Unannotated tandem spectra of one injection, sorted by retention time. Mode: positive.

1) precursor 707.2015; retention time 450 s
m/e | 324.1596 | 356.1308 | 325.1628 | 265.0304 | 357.1360 | 220.0974 | 233.1041 | 340.0615 | 211.0203 | 326.2084 | 211.1440 | 130.0496 | 177.0339 | 439.2906
Abund | 100 | 23 | 22 | 8 | 7 | 6 | 6 | 6 | 5 | 5 | 4 | 4 | 4 | 3

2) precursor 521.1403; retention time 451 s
m/e | 324.1591 | 283.1200 | 325.1618 | 356.1317 | 220.0965 | 400.1212 | 268.0979 | 284.1238 | 233.1050 | 322.1442 | 306.1486 | 282.1110 | 239.1070 | 267.1016
Abund | 100 | 32 | 19 | 16 | 14 | 11 | 7 | 7 | 7 | 7 | 7 | 5 | 5 | 4

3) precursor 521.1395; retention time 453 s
m/e | 324.1600 | 283.1199 | 220.0967 | 325.1629 | 134.0263 | 268.0973 | 356.1311 | 296.1270 | 284.1240 | 310.1431 | 400.1218 | 388.1208 | 342.1155 | 233.1053
Abund | 100 | 75 | 32 | 26 | 25 | 22 | 16 | 15 | 15 | 14 | 13 | 12 | 10 | 10

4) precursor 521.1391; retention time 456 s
m/e | 283.1198 | 134.0262 | 220.0963 | 310.1438 | 311.1506 | 342.1161 | 388.1212 | 284.1259 | 296.1278 | 268.0970 | 309.1355 | 324.1596 | 370.1112 | 219.0891
Abund | 100 | 90 | 57 | 53 | 47 | 44 | 42 | 29 | 28 | 25 | 17 | 11 | 10 | 10

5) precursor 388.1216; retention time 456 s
m/e | 385.1216 | 147.0253 | 341.1317 | 386.1246 | 368.0944 | 228.0474 | 220.0427 | 296.1104 | 250.0841 | 324.1063 | 342.1357 | 149.0223 | 131.0825 | 103.0530
Abund | 100 | 46 | 37 | 30 | 16 | 16 | 13 | 12 | 11 | 10 | 9 | 8 | 7 | 7

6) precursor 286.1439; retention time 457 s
m/e | 243.0473 | 133.0601 | 95.0837 | 117.0674 | 192.0911 | 155.1404 | 197.0457 | 181.0636 | 210.0694 | 220.0892 | 176.9997 | 101.0587 | 186.2212 | 221.0906
Abund | 100 | 64 | 39 | 37 | 34 | 34 | 30 | 29 | 26 | 25 | 24 | 23 | 21 | 19

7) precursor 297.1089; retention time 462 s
m/e | 239.1080 | 220.0890 | 118.9911 | 209.0860 | 97.9900 | 192.0928 | 106.9906 | 295.2221 | 115.0527 | 217.1044 | 131.0021 | 191.0809 | 127.0546 | 178.0769
Abund | 100 | 52 | 40 | 35 | 30 | 30 | 29 | 28 | 27 | 26 | 23 | 23 | 21 | 20

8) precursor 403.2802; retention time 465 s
m/e | 296.2581 | 342.2640 | 104.0331 | 278.2481 | 266.2484 | 113.0949 | 133.1000 | 280.2632 | 297.2616 | 343.2662 | 279.2499 | 324.2538 | 95.0841 | 314.2690
Abund | 100 | 89 | 66 | 62 | 27 | 26 | 22 | 20 | 18 | 18 | 14 | 11 | 9 | 7

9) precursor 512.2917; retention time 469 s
m/e | 512.2923 | 348.7155 | 303.0997 | 229.1559 | 510.2531 | 419.2570 | 116.0693 | 213.1205 | 444.1937 | 362.7163 | 169.0512 | 114.0531 | 261.1276 | 494.6581
Abund | 100 | 17 | 11 | 10 | 8 | 8 | 7 | 7 | 5 | 5 | 4 | 4 | 4 | 4

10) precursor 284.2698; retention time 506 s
m/e | 192.0928 | 220.0883 | 191.0854 | 221.0925 | 203.0853 | 204.0917 | 193.0973 | 202.0772 | 205.1024 | 190.0782 | 155.0839 | 95.0835 | 235.1138 | 165.0707
Abund | 100 | 89 | 73 | 34 | 25 | 22 | 21 | 20 | 15 | 13 | 11 | 9 | 9 | 8

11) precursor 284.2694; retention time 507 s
m/e | 220.0882 | 192.0934 | 191.0856 | 221.0916 | 202.0769 | 203.0832 | 193.0972 | 219.0798 | 205.1021 | 214.2168 | 204.0938 | 105.0665 | 235.1126 | 131.0031
Abund | 100 | 89 | 41 | 28 | 26 | 24 | 16 | 12 | 11 | 11 | 11 | 8 | 7 | 7

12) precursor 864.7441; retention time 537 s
m/e | 185.1283 | 157.1330 | 272.1606 | 169.1334 | 129.1015 | 312.1569 | 454.2288 | 258.1086 | 383.1928 | 796.7077 | 157.0968 | 470.2613 | 215.1015 | 197.1279
Abund | 100 | 44 | 40 | 33 | 27 | 19 | 18 | 18 | 17 | 17 | 16 | 13 | 13 | 13

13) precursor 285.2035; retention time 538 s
m/e | 285.2043 | 192.0933 | 220.0877 | 105.0689 | 193.0954 | 221.0916 | 203.0838 | 191.0858 | 204.0899 | 117.0689 | 219.0805 | 130.9999 | 243.0470 | 129.0691
Abund | 100 | 21 | 19 | 17 | 14 | 13 | 13 | 11 | 9 | 7 | 6 | 6 | 6 | 6

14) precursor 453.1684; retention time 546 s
m/e | 453.1671 | 105.0694 | 130.0496 | 119.0855 | 134.0214 | 351.1433 | 285.0300 | 120.0811 | 263.1066 | 295.1231 | 128.0664 | 135.0794 | 227.0863 | 450.9531
Abund | 100 | 14 | 14 | 14 | 11 | 11 | 10 | 10 | 9 | 9 | 9 | 9 | 9 | 9

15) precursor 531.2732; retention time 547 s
m/e | 119.0851 | 437.1927 | 358.1457 | 122.0803 | 120.0884 | 382.1410 | 170.0801 | 133.0629 | 359.1494 | 199.0501 | 438.1929 | 135.0781 | 188.0896 | 128.0690
Abund | 100 | 31 | 29 | 27 | 21 | 19 | 18 | 18 | 18 | 15 | 13 | 11 | 11 | 10

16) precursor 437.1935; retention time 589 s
m/e | 299.2579 | 437.1933 | 300.2614 | 303.1200 | 109.1009 | 95.0845 | 268.2624 | 243.2340 | 123.1152 | 111.1160 | 97.0999 | 216.0646 | 299.3025 | 125.1304
Abund | 100 | 95 | 16 | 6 | 5 | 4 | 4 | 3 | 3 | 3 | 3 | 3 | 3 | 2

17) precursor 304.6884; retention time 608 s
m/e | 281.1301 | 266.1053 | 105.0689 | 251.0805 | 180.0773 | 131.0007 | 212.2378 | 232.1394 | 106.0722 | 288.1942 | 301.1561 | 259.1569 | 181.8687 | 221.1415
Abund | 100 | 54 | 52 | 30 | 17 | 15 | 12 | 12 | 11 | 11 | 10 | 10 | 9 | 9

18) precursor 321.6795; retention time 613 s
m/e | 304.6876 | 295.6802 | 321.6815 | 197.1040 | 296.1849 | 239.1404 | 305.1901 | 287.1775 | 273.1685 | 253.1337 | 283.1602 | 312.6779 | 282.1750 | 291.1803
Abund | 100 | 66 | 63 | 47 | 37 | 29 | 28 | 26 | 25 | 23 | 23 | 23 | 23 | 23

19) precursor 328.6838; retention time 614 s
m/e | 321.6812 | 312.6751 | 303.6692 | 205.0913 | 322.1835 | 120.0806 | 247.1276 | 315.1877 | 314.6883 | 105.0693 | 256.1341 | 313.1780 | 119.0839 | 304.6861
Abund | 100 | 88 | 46 | 35 | 29 | 29 | 28 | 23 | 22 | 22 | 18 | 18 | 18 | 18

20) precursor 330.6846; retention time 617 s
m/e | 321.6797 | 330.6856 | 312.6763 | 322.1823 | 303.6689 | 205.0933 | 120.0795 | 256.1338 | 270.1237 | 284.1407 | 313.1756 | 105.0687 | 291.1488 | 119.0840
Abund | 100 | 61 | 48 | 46 | 40 | 33 | 30 | 28 | 27 | 22 | 20 | 20 | 20 | 19

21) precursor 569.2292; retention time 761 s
m/e | 569.2280 | 158.9652 | 107.9646 | 525.2044 | 519.5675 | 226.9531 | 102.0669 | 184.8890 | 387.1154 | 565.3106 | 206.9469 | 295.8354 | 279.1358 | 485.2166
Abund | 100 | 4 | 4 | 3 | 3 | 2 | 2 | 2 | 2 | 2 | 2 | 2 | 2 | 2

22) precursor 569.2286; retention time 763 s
m/e | 569.2285 | 124.0814 | 226.9511 | 133.0854 | 243.0457 | 525.2132 | 175.0343 | 396.8570 | 210.2230 | 304.9117 | 158.9584 | 454.0485 | 252.8940 | 284.0600
Abund | 100 | 6 | 4 | 4 | 3 | 3 | 2 | 2 | 2 | 2 | 2 | 2 | 2 | 2

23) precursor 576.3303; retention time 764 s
m/e | 119.0844 | 133.0640 | 263.1283 | 120.0885 | 531.2734 | 397.2011 | 135.0801 | 111.0434 | 264.1338 | 129.0532
Abund | 100 | 13 | 12 | 8 | 5 | 3 | 3 | 3 | 3 | 2

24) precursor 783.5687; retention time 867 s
m/e | 393.2970 | 413.2658 | 394.3004 | 414.2694 | 301.1405 | 395.3037
Abund | 100 | 54 | 21 | 12 | 4 | 3

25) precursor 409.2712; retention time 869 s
m/e | 301.1415 | 189.0154 | 302.1437 | 171.0045 | 406.2532 | 406.3753 | 406.3435 | 175.0343 | 407.3463 | 273.0710 | 252.8714 | 409.2733 | 179.9843 | 205.0576
Abund | 100 | 29 | 20 | 15 | 11 | 6 | 5 | 5 | 3 | 3 | 3 | 3 | 3 | 3

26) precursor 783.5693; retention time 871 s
m/e | 393.2970 | 413.2659 | 394.3004 | 414.2692 | 301.1410 | 395.3036
Abund | 100 | 51 | 19 | 13 | 5 | 4

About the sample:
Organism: Photorhabdus or Xenorhabdus
Acquired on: impact
Preparation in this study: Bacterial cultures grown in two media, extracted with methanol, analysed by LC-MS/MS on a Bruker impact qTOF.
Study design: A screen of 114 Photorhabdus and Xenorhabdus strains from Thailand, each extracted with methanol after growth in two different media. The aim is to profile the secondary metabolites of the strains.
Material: bacterial culture extract
Method: Bruker impact qTOF LC-MS/MS
Extract: methanol
Dataset: PhotoXeno Thai screen
Tags: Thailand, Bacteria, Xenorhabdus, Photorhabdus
